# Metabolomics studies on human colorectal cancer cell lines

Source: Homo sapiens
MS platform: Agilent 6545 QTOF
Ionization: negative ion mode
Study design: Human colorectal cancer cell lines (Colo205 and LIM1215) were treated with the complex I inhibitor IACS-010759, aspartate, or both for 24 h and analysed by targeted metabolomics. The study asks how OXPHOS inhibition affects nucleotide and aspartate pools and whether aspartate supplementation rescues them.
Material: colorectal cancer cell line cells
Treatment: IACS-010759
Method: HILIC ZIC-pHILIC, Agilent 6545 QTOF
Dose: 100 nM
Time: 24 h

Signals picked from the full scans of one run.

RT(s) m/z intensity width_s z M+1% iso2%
1412 370.869 3.1e3 41 - - -
1412 337.905 3.0e3 24 - - -
1413 326.031 3.3e3 74 - - -
1414 96.979 8.8e3 303 - - -
1415 417.096 8.0e3 18 1 30 -
1415 274.884 5.0e3 11 - - -
1416 78.977 3.3e3 45 - - -
1416 234.922 6.0e3 5 - - -
1416 234.939 4.1e3 5 - - -
1417 189.032 2.4e3 3 - - -
1418 156.959 5.0e3 6 - - -
1419 130.993 3.3e3 114 - - -
1419 302.928 2.1e3 14 - - -
1420 435.105 2.2e3 16 - - -
1420 329.092 2.2e3 93 - - -
1423 120.053 5.6e3 9 - - -
1423 416.090 2.8e3 9 - - -
1423 202.943 2.1e3 51 - - -
1424 351.860 2.3e3 10 - - -
1425 118.928 4.0e3 8 - - -
1427 164.984 3.8e3 323 - - -
1429 189.032 2.3e3 24 - - -
1430 435.107 2.4e3 14 - - -
1430 164.999 2.2e3 7 - - -
1432 156.959 4.9e3 7 - - -
1433 302.928 2.2e3 30 - - -
1434 274.901 5.0e3 7 - - -
1434 89.000 2.5e3 8 - - -
1434 418.100 2.4e3 14 - - -
1436 351.882 2.4e3 13 - - -
1437 417.095 7.3e3 18 - - -
1437 120.053 5.2e3 11 - - -
1437 188.955 2.6e3 38 - - -
1437 188.998 2.4e3 30 - - -
1439 178.910 3.0e3 49 - - -
1441 603.986 2.1e3 6 - - -
1442 352.860 3.4e3 74 - - -
1443 428.837 2.7e3 53 - - -
1444 274.884 9.1e3 61 - - -
1444 270.889 4.2e3 60 - - -
1444 197.905 3.1e3 32 - - -
1444 270.908 2.3e3 24 - - -
1446 174.901 2.6e3 53 - - -
1448 177.896 7.4e3 60 - - -
1448 435.107 2.5e3 4 1 27 -
1448 337.903 2.4e3 46 - - -
1450 177.912 4.2e3 45 - - -
1450 189.031 2.6e3 16 - - -
1450 118.941 3.4e3 5 - - -
1451 117.942 8.3e3 55 - - -
1451 350.882 5.6e3 49 - - -
1452 192.927 9.7e3 59 - - -
1452 275.886 2.2e3 11 - - -
1452 435.106 2.5e3 11 - - -
1452 418.099 2.5e3 14 - - -
1453 178.894 4.4e3 53 - - -
1453 238.127 2.2e3 136 - - -
1454 159.892 9.0e3 57 - - -
1454 120.053 5.2e3 39 - - -
1454 159.908 4.9e3 54 - - -
1454 199.954 2.1e3 45 - - -
1454 189.034 2.2e3 9 - - -
1455 97.932 2.1e3 43 - - -
1456 114.934 8.7e3 54 - - -
1456 118.929 4.8e3 32 - - -
1457 100.933 4.3e3 74 - - -
1458 1115.906 5.1e3 103 - - -
1458 156.960 4.0e3 20 - - -
1460 1037.930 4.1e3 64 - - -
1460 273.903 8.0e3 55 - - -
1462 114.947 4.2e3 53 - - -
1462 78.978 2.6e3 7 - - -
1462 1116.907 2.3e3 84 - - -
1465 118.930 4.4e3 17 - - -
1466 174.971 6.1e3 5 - - -
1470 189.032 2.8e3 11 - - -
1471 313.952 2.4e3 20 - - -
1473 270.907 2.2e3 13 - - -
1475 326.029 2.5e3 4 - - -
1475 257.925 2.1e3 51 - - -
1476 96.991 3.8e3 7 - - -
1476 351.861 2.7e3 24 - - -
1476 294.903 2.2e3 15 - - -
1477 112.937 5.6e3 17 - - -
1477 78.978 2.3e3 41 - - -
1477 292.900 4.6e3 24 - - -
1477 112.951 2.9e3 19 - - -
1479 118.931 2.4e3 14 - - -
1480 352.858 2.2e3 7 - - -
1482 177.912 3.1e3 8 - - -
1483 163.988 2.5e3 20 - - -
1483 116.982 2.3e3 45 - - -
1484 241.964 2.3e3 140 - - -
1485 326.034 2.7e3 14 - - -
1485 188.998 2.4e3 57 - - -
1485 373.082 2.8e3 92 - - -
1487 174.971 2.7e3 15 - - -
1487 435.106 1.1e4 14 - - -
1487 416.088 3.1e3 252 - - -
1488 197.905 2.3e3 23 - - -
1489 417.095 1.0e4 13 - - -
1489 156.944 3.1e3 29 - - -
1490 485.902 5.2e3 12 - - -
1491 258.940 3.5e3 11 - - -
1491 352.096 2.4e3 12 - - -
1492 486.902 4.6e3 15 1 26 -
1492 347.103 2.2e3 26 - - -
1493 436.109 3.3e3 4 - - -
1494 196.921 6.3e3 8 - - -
1494 242.961 4.0e3 300 - - -
1495 235.007 2.3e3 91 - - -
1496 314.886 2.8e3 95 - - -
1497 174.959 3.0e3 37 - - -
1498 197.961 2.9e3 8 - - -
1498 466.892 3.8e3 20 - - -
1499 326.051 2.2e3 21 - - -
1502 238.127 2.2e3 43 - - -
1502 310.934 2.6e3 10 - - -
1503 197.969 2.1e3 6 - - -
1504 417.095 9.7e3 11 - - -
1504 88.988 5.0e3 55 - - -
1506 253.014 4.2e3 4 - - -
1506 242.979 2.6e3 84 - - -
1506 344.062 2.7e3 31 - - -
1508 273.903 2.9e3 9 - - -
1508 418.097 2.4e3 5 - - -
1508 145.098 7.1e3 16 - - -
1508 409.900 4.8e3 30 - - -
1509 409.922 3.2e3 7 - - -
1510 120.972 5.1e3 121 - - -
1510 145.113 3.6e3 16 - - -
1512 436.109 4.0e3 16 - - -
1512 250.966 3.6e3 127 - - -
1517 198.960 8.8e3 26 - - -
1517 120.988 4.1e3 154 - - -
1517 254.918 2.3e3 57 - - -
1518 336.895 2.6e3 5 - - -
1521 273.902 2.5e3 7 - - -
1522 86.011 2.2e3 10 - - -
1523 198.968 7.0e3 9 - - -
1523 250.947 5.6e3 147 - - -
1523 310.934 3.1e3 3 - - -
1523 258.941 3.1e3 9 - - -
1524 272.902 9.4e3 55 - - -
1524 197.963 3.4e3 6 - - -
1525 242.979 2.3e3 39 - - -
1525 391.092 2.1e3 87 - - -
1526 198.954 9.4e3 10 - - -
1526 326.033 2.6e3 16 2 26 -
1526 329.945 2.1e3 5 - - -
1528 310.934 3.5e3 11 - - -
1529 258.939 3.0e3 4 - - -
1531 388.912 9.5e3 37 - - -
1531 195.922 6.7e3 14 - - -
1532 197.958 2.8e3 11 - - -
1533 197.974 2.2e3 5 - - -
1533 273.903 2.3e3 5 - - -
1534 120.053 4.3e3 7 - - -
1534 344.061 2.3e3 8 - - -
1534 302.929 2.1e3 26 - - -
1536 273.884 4.5e3 41 - - -
1536 418.099 2.5e3 20 - - -
1537 436.109 4.3e3 12 - - -
1538 232.930 6.4e3 53 - - -
1538 329.924 4.2e3 129 - - -
1540 198.960 8.8e3 32 - - -
1540 249.994 5.2e3 49 - - -
1540 370.885 2.9e3 50 - - -
1540 376.859 2.3e3 53 - - -
1541 389.914 2.5e3 9 - - -
1542 197.962 2.8e3 6 - - -
1542 434.098 3.1e3 60 - - -
1542 587.853 2.2e3 32 - - -
1543 466.893 4.9e3 18 - - -
1545 191.036 5.6e3 126 - - -
1545 273.904 2.5e3 5 - - -
1546 174.960 2.6e3 16 - - -
1546 344.062 2.6e3 8 - - -
1546 468.867 2.6e3 39 - - -
1546 418.098 2.5e3 6 - - -
1547 329.945 2.5e3 51 - - -
1547 342.024 2.4e3 196 - - -
1548 257.928 2.2e3 7 - - -
1550 197.964 2.7e3 9 - - -
1550 409.922 3.2e3 6 - - -
1552 432.896 3.0e3 102 - - -
1552 417.096 8.0e3 4 - - -
1552 326.033 3.3e3 30 - - -
1555 197.958 2.8e3 10 - - -
1557 310.934 3.4e3 16 - - -
1558 344.062 2.6e3 6 - - -
1559 468.864 2.3e3 5 - - -
1560 466.892 5.0e3 8 - - -
1560 417.096 8.4e3 11 - - -
1561 198.969 6.1e3 8 - - -
1562 370.885 2.9e3 22 - - -
1562 589.852 4.5e3 112 - - -
1564 242.961 4.0e3 72 - - -
1564 197.965 2.3e3 5 - - -
1565 330.923 4.4e3 141 - - -
